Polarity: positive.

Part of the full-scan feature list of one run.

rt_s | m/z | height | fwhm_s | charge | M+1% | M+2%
934 | 445.323 | 8.6e1 | 5 | - | - | -
934 | 636.648 | 6.4e1 | 8 | - | - | -
934 | 451.396 | 5.8e1 | 9 | - | - | -
934 | 567.570 | 5.1e1 | 5 | - | - | -
934 | 456.445 | 4.9e1 | 7 | - | - | -
934 | 494.818 | 4.6e1 | 7 | - | - | -
934 | 241.887 | 4.1e1 | 13 | - | - | -
934 | 368.309 | 3.6e1 | 3 | - | - | -
934 | 598.532 | 8.5e1 | 6 | - | - | -
934 | 670.590 | 7.0e1 | 6 | - | - | -
934 | 142.994 | 6.4e1 | 16 | - | - | -
934 | 436.388 | 5.6e1 | 6 | - | - | -
934 | 411.355 | 5.2e1 | 8 | - | - | -
934 | 488.409 | 4.9e1 | 6 | - | - | -
934 | 559.498 | 4.8e1 | 4 | - | - | -
934 | 425.377 | 4.6e1 | 7 | - | - | -
934 | 113.964 | 4.0e1 | 7 | - | - | -
934 | 363.296 | 3.9e1 | 6 | - | - | -
934 | 377.320 | 3.6e1 | 8 | - | - | -
934 | 542.567 | 3.2e1 | 8 | - | - | -
934 | 591.416 | 2.9e1 | 5 | - | - | -
934 | 398.375 | 2.9e1 | 6 | - | - | -
935 | 542.444 | 9.9e1 | 11 | - | - | -
935 | 493.451 | 8.2e1 | 14 | - | - | -
935 | 746.575 | 7.2e1 | 5 | - | - | -
935 | 366.318 | 7.2e1 | 4 | - | - | -
935 | 423.359 | 6.8e1 | 3 | - | - | -
935 | 463.400 | 6.2e1 | 5 | - | - | -
935 | 475.404 | 6.2e1 | 21 | - | - | -
935 | 619.437 | 4.6e1 | 5 | - | - | -
935 | 668.614 | 4.0e1 | 4 | - | - | -
935 | 747.569 | 3.8e1 | 4 | - | - | -
935 | 688.524 | 3.8e1 | 6 | - | - | -
935 | 528.548 | 3.2e1 | 3 | - | - | -
935 | 480.454 | 1.1e2 | 18 | - | - | -
935 | 624.626 | 7.2e1 | 4 | - | - | -
935 | 464.421 | 6.8e1 | 28 | - | - | -
935 | 451.385 | 6.3e1 | 4 | - | - | -
935 | 483.465 | 6.3e1 | 7 | - | - | -
935 | 491.435 | 6.2e1 | 30 | - | - | -
935 | 650.643 | 5.3e1 | 5 | - | - | -
935 | 286.909 | 4.4e1 | 14 | - | - | -
935 | 663.659 | 3.4e1 | 5 | - | - | -
935 | 174.961 | 3.2e1 | 8 | - | - | -
935 | 183.971 | 3.0e1 | 7 | - | - | -
935 | 195.127 | 2.8e1 | 5 | - | - | -
936 | 380.324 | 6.2e1 | 4 | - | - | -
936 | 457.360 | 4.2e1 | 6 | - | - | -
936 | 434.365 | 4.2e1 | 6 | - | - | -
936 | 499.511 | 3.8e1 | 18 | - | - | -
936 | 471.472 | 3.0e1 | 4 | - | - | -
936 | 172.986 | 2.8e1 | 8 | - | - | -
936 | 141.961 | 1.1e2 | 10 | - | - | -
936 | 580.574 | 1.0e2 | 6 | 1 | 52 | -
936 | 608.613 | 9.3e1 | 7 | - | - | -
936 | 487.381 | 8.2e1 | 6 | - | - | -
936 | 145.958 | 7.3e1 | 22 | - | - | -
936 | 577.549 | 6.5e1 | 16 | - | - | -
936 | 462.401 | 4.9e1 | 5 | - | - | -
936 | 626.549 | 4.6e1 | 5 | - | - | -
936 | 556.582 | 3.4e1 | 7 | - | - | -
936 | 678.267 | 3.2e1 | 9 | - | - | -
937 | 243.887 | 1.0e2 | 29 | - | - | -
937 | 594.597 | 9.7e1 | 3 | - | - | -
937 | 443.338 | 6.6e1 | 17 | - | - | -
937 | 605.586 | 5.9e1 | 5 | - | - | -
937 | 467.430 | 5.4e1 | 7 | - | - | -
937 | 603.572 | 5.1e1 | 4 | - | - | -
937 | 457.352 | 5.0e1 | 6 | - | - | -
937 | 686.548 | 4.5e1 | 5 | - | - | -
937 | 730.573 | 3.5e1 | 8 | - | - | -
937 | 467.344 | 3.0e1 | 4 | - | - | -
937 | 526.435 | 1.1e2 | 18 | - | - | -
937 | 558.502 | 7.3e1 | 6 | - | - | -
937 | 516.440 | 7.1e1 | 6 | - | - | -
937 | 624.639 | 5.1e1 | 6 | - | - | -
937 | 501.406 | 5.1e1 | 7 | - | - | -
937 | 456.454 | 4.5e1 | 4 | - | - | -
937 | 804.603 | 2.7e1 | 6 | - | - | -
938 | 551.529 | 1.0e2 | 12 | - | - | -
938 | 498.504 | 9.3e1 | 20 | - | - | -
938 | 622.627 | 8.6e1 | 26 | - | - | -
938 | 547.498 | 7.8e1 | 16 | - | - | -
938 | 511.504 | 7.2e1 | 8 | - | - | -
938 | 470.464 | 6.2e1 | 10 | - | - | -
938 | 599.522 | 6.1e1 | 4 | - | - | -
938 | 503.430 | 6.0e1 | 24 | - | - | -
938 | 541.440 | 5.2e1 | 8 | - | - | -
938 | 575.415 | 4.8e1 | 9 | - | - | -
938 | 291.253 | 4.6e1 | 12 | - | - | -
938 | 601.557 | 4.5e1 | 4 | - | - | -
938 | 568.468 | 4.4e1 | 5 | - | - | -
938 | 623.638 | 4.4e1 | 2 | - | - | -
938 | 533.375 | 4.0e1 | 9 | - | - | -
938 | 420.343 | 3.1e1 | 4 | - | - | -
938 | 566.570 | 1.1e2 | 7 | - | - | -
938 | 592.585 | 1.0e2 | 4 | - | - | -
938 | 478.431 | 8.1e1 | 10 | - | - | -
938 | 656.572 | 7.8e1 | 11 | - | - | -
938 | 379.305 | 7.2e1 | 11 | - | - | -
